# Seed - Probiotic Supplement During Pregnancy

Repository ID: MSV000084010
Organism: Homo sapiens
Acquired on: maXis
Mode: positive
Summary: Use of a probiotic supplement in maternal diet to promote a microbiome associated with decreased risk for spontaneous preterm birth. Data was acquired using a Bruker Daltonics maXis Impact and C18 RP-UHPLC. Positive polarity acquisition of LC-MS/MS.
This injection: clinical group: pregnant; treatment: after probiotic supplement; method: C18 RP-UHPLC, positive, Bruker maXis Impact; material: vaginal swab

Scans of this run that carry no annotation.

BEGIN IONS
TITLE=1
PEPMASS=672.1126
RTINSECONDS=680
668.4574 999
668.7919 992
669.1248 374
668.1220 234
672.1100 122
669.4636 94
667.7939 80
669.7990 36
END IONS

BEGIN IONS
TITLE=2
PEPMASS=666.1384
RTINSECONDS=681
505.3323 999
389.2456 973
438.2802 876
621.4196 800
662.5538 737
117.0884 614
380.2445 599
447.2906 554
496.3196 546
662.4594 509
661.4548 457
506.3442 411
END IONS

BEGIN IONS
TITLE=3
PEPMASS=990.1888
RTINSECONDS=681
990.1899 999
667.4534 24
988.6821 24
END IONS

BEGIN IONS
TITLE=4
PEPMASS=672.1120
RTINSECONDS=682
668.4578 999
668.7915 898
669.1277 360
668.1248 180
669.4626 142
672.1165 109
667.7924 65
669.7994 39
423.1996 31
END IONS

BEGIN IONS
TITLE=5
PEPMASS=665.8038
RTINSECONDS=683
447.2921 999
621.4196 995
496.8272 948
409.2712 932
505.3368 831
662.4656 783
663.4614 713
389.2501 690
496.3259 666
380.2469 627
438.2874 611
175.1312 596
467.8094 576
END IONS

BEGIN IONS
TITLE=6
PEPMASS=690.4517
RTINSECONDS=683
667.7885 999
667.4570 634
668.1257 492
668.4558 226
687.4651 119
687.1309 79
668.7869 77
686.7971 46
END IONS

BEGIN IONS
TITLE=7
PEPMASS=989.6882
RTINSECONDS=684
989.6913 999
667.4539 43
667.7849 29
END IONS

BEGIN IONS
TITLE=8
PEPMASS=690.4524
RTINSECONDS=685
667.7902 999
667.4558 836
668.1247 644
668.4578 313
687.1385 222
686.7963 157
687.4580 140
668.7864 75
687.8021 58
688.1363 38
669.1465 32
688.4691 31
END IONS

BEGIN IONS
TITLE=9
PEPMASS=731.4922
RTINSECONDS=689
687.4455 999
686.4399 237
688.4535 151
69.0455 93
667.7939 86
663.4471 64
226.9526 54
668.1185 46
129.9867 41
END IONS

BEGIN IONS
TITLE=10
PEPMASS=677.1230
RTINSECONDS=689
677.1209 999
437.7762 65
409.2624 58
661.4439 58
387.2299 51
222.9765 47
158.9651 46
662.1147 45
661.7804 43
END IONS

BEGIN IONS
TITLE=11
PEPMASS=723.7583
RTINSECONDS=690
685.4377 999
686.4435 358
667.4547 230
668.1212 159
667.7871 158
668.4658 76
687.4453 66
216.9232 63
226.9519 41
721.1656 38
END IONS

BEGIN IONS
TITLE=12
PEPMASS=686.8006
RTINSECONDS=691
686.8010 999
667.4518 162
667.7896 148
668.1250 80
619.5314 21
668.4526 20
135.0029 16
668.7913 15
330.8435 12
82.9430 9
156.9866 8
END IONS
